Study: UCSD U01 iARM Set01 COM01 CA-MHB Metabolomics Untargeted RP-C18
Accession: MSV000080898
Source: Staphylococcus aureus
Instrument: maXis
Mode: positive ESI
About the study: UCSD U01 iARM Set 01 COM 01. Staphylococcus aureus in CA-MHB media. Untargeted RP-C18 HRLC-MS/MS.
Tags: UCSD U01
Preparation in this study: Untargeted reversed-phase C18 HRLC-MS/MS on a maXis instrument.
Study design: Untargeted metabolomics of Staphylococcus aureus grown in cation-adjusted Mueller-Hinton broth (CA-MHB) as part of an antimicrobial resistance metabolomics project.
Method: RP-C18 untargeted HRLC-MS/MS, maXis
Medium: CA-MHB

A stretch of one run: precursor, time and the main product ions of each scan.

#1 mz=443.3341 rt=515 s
352.683:6 353.681:9 360.324:7 399.233:10 441.357:5 443.336:100

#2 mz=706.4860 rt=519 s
117.096:9 285.008:8 287.002:5 299.067:9 313.198:7 357.071:9 495.265:7 505.336:9 551.329:9 607.382:7 663.453:15 704.476:13 704.973:7 706.489:100

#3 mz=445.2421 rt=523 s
107.972:7 399.235:16 443.337:100 445.245:58

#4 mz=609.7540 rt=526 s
107.974:5 175.138:5 371.253:4 609.748:100

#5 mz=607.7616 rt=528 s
87.050:21 175.137:60 190.904:27 313.206:22 604.413:29 605.422:100

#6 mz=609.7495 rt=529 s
87.048:2 117.095:4 175.140:2 255.157:2 313.202:2 606.405:2 609.749:100

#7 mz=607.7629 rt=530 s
117.092:71 175.137:82 190.906:45 215.147:39 291.216:44 371.244:42 496.328:43 605.416:100

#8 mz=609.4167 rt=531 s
117.096:6 175.134:2 313.199:3 371.245:2 389.248:2 447.288:2 609.415:100

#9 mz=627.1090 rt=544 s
117.096:29 175.138:15 186.132:10 223.067:13 233.179:13 285.012:13 299.063:12 355.073:23 359.029:11 447.289:10 542.008:11 560.024:9 622.023:9 623.031:8 624.034:100 625.041:16 625.306:9

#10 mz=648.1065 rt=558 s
117.097:5 233.177:4 608.422:100 609.424:37 610.426:8 646.428:4 648.114:52

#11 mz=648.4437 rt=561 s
117.097:3 175.136:8 233.177:4 389.246:3 608.421:24 609.421:8 628.754:3 646.425:4 646.934:3 648.442:100

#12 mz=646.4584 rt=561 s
175.138:67 186.123:28 608.420:100 643.561:25

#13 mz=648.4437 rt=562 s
117.096:7 175.136:4 186.127:3 215.150:2 233.180:3 313.202:2 608.422:8 609.426:3 646.435:2 646.922:3 648.445:100

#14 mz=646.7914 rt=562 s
117.096:100 175.137:64 186.128:34 215.148:33 233.179:79 342.232:29 445.275:27 608.427:68 609.440:38

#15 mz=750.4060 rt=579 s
216.924:4 226.957:7 709.382:100 710.382:43 711.381:47 712.383:15 713.382:3

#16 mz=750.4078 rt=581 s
216.925:2 226.954:4 709.381:100 710.385:44 711.381:44 712.382:17 713.391:4
